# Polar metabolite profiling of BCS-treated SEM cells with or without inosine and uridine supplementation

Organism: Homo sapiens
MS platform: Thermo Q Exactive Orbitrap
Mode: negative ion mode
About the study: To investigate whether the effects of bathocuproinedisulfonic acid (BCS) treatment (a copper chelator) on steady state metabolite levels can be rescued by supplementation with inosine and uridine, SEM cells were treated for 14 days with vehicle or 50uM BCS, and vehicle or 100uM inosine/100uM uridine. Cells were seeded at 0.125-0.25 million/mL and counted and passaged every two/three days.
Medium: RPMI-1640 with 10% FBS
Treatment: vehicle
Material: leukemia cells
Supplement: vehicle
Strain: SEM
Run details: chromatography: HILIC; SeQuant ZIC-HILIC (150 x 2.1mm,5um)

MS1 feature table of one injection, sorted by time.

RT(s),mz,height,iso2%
934,408.003,4.7e4,-
934,231.015,1.9e4,-
934,134.917,1.9e4,-
935,277.943,1.9e5,-
935,492.863,4.9e4,-
935,468.959,3.6e4,-
935,125.901,3.5e4,-
935,328.031,3.1e4,-
935,391.982,2.9e4,-
935,210.034,2.4e4,-
935,209.010,2.4e4,-
935,269.131,2.3e4,-
935,259.046,2.3e4,-
937,790.941,8.2e4,-
937,247.987,6.3e4,-
937,193.025,3.0e4,-
937,112.939,2.4e4,-
937,197.980,2.3e4,-
937,206.031,2.1e4,-
937,258.008,2.0e4,-
937,269.212,1.8e4,-
938,127.005,5.9e5,-
938,389.475,1.5e5,-
938,355.031,2.4e4,-
938,151.041,2.1e4,-
938,169.099,2.0e4,-
939,309.916,3.5e4,-
939,185.970,2.4e4,-
939,242.961,2.2e4,-
939,204.031,1.9e4,-
940,112.989,2.3e5,-
940,244.994,4.1e4,-
940,335.902,1.9e4,-
942,128.037,8.0e5,-
942,99.009,4.5e5,-
942,779.962,1.2e5,27
942,336.898,7.2e4,-
942,135.946,4.2e4,-
942,197.997,3.0e4,-
942,174.014,2.9e4,-
942,100.004,2.6e4,-
942,135.047,2.5e4,-
942,303.036,1.9e4,-
942,392.863,1.9e4,-
943,494.861,2.8e4,-
943,363.038,2.5e4,-
943,238.892,2.3e4,-
943,235.122,2.1e4,-
944,358.881,3.5e4,-
944,185.010,2.9e4,-
944,398.966,2.8e4,-
944,181.993,2.5e4,-
944,175.040,2.4e4,-
944,341.109,2.2e4,-
944,126.906,1.9e4,-
945,145.016,5.0e5,-
945,138.021,4.3e5,-
945,112.990,2.5e5,-
945,363.977,2.3e5,-
945,396.970,1.5e5,-
945,499.149,3.4e4,-
945,170.998,3.2e4,-
945,450.948,2.8e4,-
945,205.000,2.4e4,-
945,360.971,1.8e4,-
945,310.878,1.8e4,-
946,572.001,3.6e4,-
946,184.962,3.0e4,-
946,417.031,2.6e4,-
946,264.899,2.5e4,-
946,333.047,1.8e4,-
948,265.148,4.2e4,-
948,428.933,3.7e4,-
948,226.182,2.2e4,-
949,487.200,3.0e4,-
949,287.004,2.8e4,-
949,224.057,1.9e4,-
949,158.128,1.9e4,-
950,128.037,7.6e5,-
950,127.005,5.3e5,-
950,143.036,3.0e4,-
950,173.047,3.0e4,-
950,353.975,2.7e4,-
950,274.880,2.6e4,-
950,179.036,2.1e4,-
951,405.031,1.4e5,-
951,282.993,3.2e4,-
951,361.041,2.1e4,-
952,210.034,2.7e4,-
952,77.970,2.2e4,-
952,329.015,2.0e4,-
954,197.997,3.0e4,-
954,309.985,2.2e4,-
954,335.902,2.0e4,-
955,422.996,2.8e4,-
955,175.089,2.5e4,-
956,80.965,5.3e5,-
956,222.983,2.5e4,-
956,279.939,2.2e4,-
957,381.988,3.0e5,-
957,442.962,4.7e4,-
957,207.031,2.9e4,-
957,210.042,2.2e4,-
957,240.871,2.1e4,-
957,327.180,2.0e4,-
957,189.042,2.0e4,-
958,550.919,2.8e4,-
958,792.938,2.3e4,-
958,124.005,2.0e4,-
958,195.031,1.8e4,-
960,136.941,2.3e4,-
960,426.022,2.3e4,-
960,235.122,2.2e4,-
960,380.863,2.2e4,-
960,360.888,1.9e4,-
962,260.873,3.3e4,-
962,336.869,2.9e4,-
963,206.031,2.6e4,-
963,177.093,2.4e4,-
963,260.929,2.0e4,-
963,184.992,1.8e4,-
965,145.016,4.8e5,-
965,199.026,3.8e4,-
965,532.063,2.6e4,-
965,221.082,2.3e4,-
966,533.059,7.5e4,-
966,351.057,2.9e4,-
966,134.917,2.1e4,-
966,151.053,1.8e4,-
967,127.005,5.2e5,-
967,431.970,2.0e4,-
967,335.902,1.9e4,-
967,112.939,1.8e4,-
968,175.019,5.9e4,-
968,232.938,1.9e4,-
969,238.892,2.9e4,-
969,395.173,2.1e4,-
971,398.967,2.3e4,-
971,233.031,2.2e4,-
971,284.974,2.1e4,-
971,334.896,1.9e4,-
971,102.020,1.8e4,-
972,145.016,5.1e5,-
972,138.021,4.2e5,-
972,550.068,3.2e4,-
972,154.089,1.9e4,-
972,219.042,1.8e4,-
973,197.997,3.2e4,-
973,245.039,2.4e4,-
973,212.975,2.1e4,-
973,214.072,1.8e4,-
974,261.966,1.2e5,-
974,188.987,2.0e4,-
974,175.039,2.0e4,-
974,228.161,1.8e4,-
975,170.997,2.5e4,-
977,216.993,2.0e4,-
978,112.990,2.2e5,-
978,149.047,2.2e4,-
978,459.042,1.9e4,-
978,297.917,1.8e4,-
979,211.984,2.2e4,-
979,210.034,2.2e4,-
979,150.003,2.0e4,-
979,197.098,1.8e4,-
980,369.988,9.4e4,-
980,312.894,3.6e4,-
980,274.950,2.1e4,-
982,128.037,7.0e5,-
982,329.015,2.6e4,-
982,484.879,2.2e4,-
982,176.934,2.1e4,-
982,228.000,1.8e4,-
983,127.005,4.8e5,-
983,406.903,1.2e5,-
983,179.036,2.0e4,-
983,180.031,2.0e4,-
983,199.955,1.8e4,-
983,260.918,1.8e4,-
984,283.962,3.4e4,-
984,258.894,3.2e4,-
984,156.956,3.1e4,-
984,166.045,2.2e4,-
984,194.953,2.2e4,-
984,426.973,2.0e4,-
984,337.898,2.0e4,-
985,136.941,2.1e4,-
985,102.020,2.0e4,-
985,375.038,1.9e4,-
986,127.005,4.9e5,-
986,112.989,2.2e5,-
986,174.964,3.7e4,-
986,334.003,2.3e4,-
986,94.984,2.2e4,-
989,607.939,1.8e4,-
990,128.037,7.8e5,-
990,80.965,5.1e5,-
990,401.960,3.4e5,12
990,425.971,1.2e5,-
990,158.977,9.7e4,-
990,314.886,6.0e4,-
990,399.021,5.3e4,-
990,392.863,2.9e4,-
990,124.005,2.4e4,-
990,333.019,2.1e4,-
990,468.958,1.9e4,-
991,137.942,2.3e4,-
991,337.041,2.2e4,-
993,430.864,2.7e4,-
994,138.021,3.9e5,-
994,330.980,2.9e4,-
994,127.041,2.3e4,-
994,224.916,1.8e4,-
994,394.756,1.8e4,-
995,250.948,8.0e4,-
995,124.005,2.4e4,-
995,176.943,1.9e4,-
996,80.965,5.1e5,-
996,328.925,1.2e5,-
996,134.962,2.9e4,-
996,196.980,1.9e4,-
996,138.003,1.8e4,-
996,501.216,1.8e4,-
997,398.956,2.1e4,-
997,197.980,2.1e4,-
999,354.879,3.1e4,-
999,207.013,2.6e4,-
999,166.024,1.8e4,-
1000,187.062,2.2e4,-
1001,208.935,1.1e5,-
1001,357.010,2.7e4,-
1001,388.944,2.2e4,-
1001,177.093,2.2e4,-
1001,181.993,2.0e4,-
1002,112.990,2.1e5,-
1002,136.864,4.5e4,-
1002,234.922,2.3e4,-
1004,99.009,4.3e5,-
1004,396.970,1.2e5,-
1004,210.932,5.0e4,-
1004,277.144,2.1e4,-
1004,201.982,2.0e4,-
1004,161.037,1.9e4,-
1005,395.177,1.8e4,-
1005,242.905,1.8e4,-
1005,380.047,1.8e4,-
1006,132.869,1.4e5,-
1006,286.912,6.3e4,-
1006,236.912,4.3e4,-
1006,228.000,3.0e4,-
1006,174.965,2.2e4,-
1006,127.053,1.9e4,-
1007,175.039,1.8e4,-
1008,228.994,1.2e5,-
1008,414.845,2.4e4,-
1008,235.954,2.1e4,-
1008,124.005,2.0e4,-
1010,254.919,4.9e4,-
1010,292.891,4.0e4,-
1010,313.931,2.5e4,-
1010,189.041,2.2e4,-
1010,197.098,2.2e4,-
1011,310.902,3.7e4,-
1011,288.909,2.2e4,-
1011,211.985,2.0e4,-
1011,138.003,1.8e4,-
1012,134.867,1.0e5,-
1012,125.902,2.7e4,-
1012,83.025,2.4e4,-
1012,123.058,1.8e4,-
1013,138.021,3.7e5,-
1013,226.997,3.5e5,-
1015,128.037,6.9e5,-
1015,254.016,8.1e4,-
1015,290.945,2.1e4,-
1015,456.940,1.8e4,-
1017,252.994,2.1e4,-
1021,442.835,2.2e4,-
1022,128.037,6.9e5,-
1022,320.896,5.6e4,-
1022,197.997,2.8e4,-
1022,223.997,2.0e4,-
1022,426.022,1.8e4,-
1024,236.005,2.7e4,-
1024,290.945,2.2e4,-
1024,178.935,2.0e4,-
1026,112.990,2.2e5,-
1027,127.005,4.3e5,-
1031,100.986,3.5e5,-
1032,192.974,1.9e4,-
1033,298.886,2.3e4,-
1033,348.882,2.2e4,-
1034,128.037,6.5e5,-
1034,219.969,1.9e4,-
1037,100.986,4.2e5,-
1037,323.875,2.0e4,-
1038,316.894,2.4e4,-
1039,112.990,2.2e5,-
1039,233.031,2.2e4,-
1039,210.042,2.2e4,-
1039,213.187,2.0e4,-
1039,426.860,2.0e4,-
1042,80.965,5.1e5,-
1043,128.037,6.4e5,-
1048,80.965,4.4e5,-
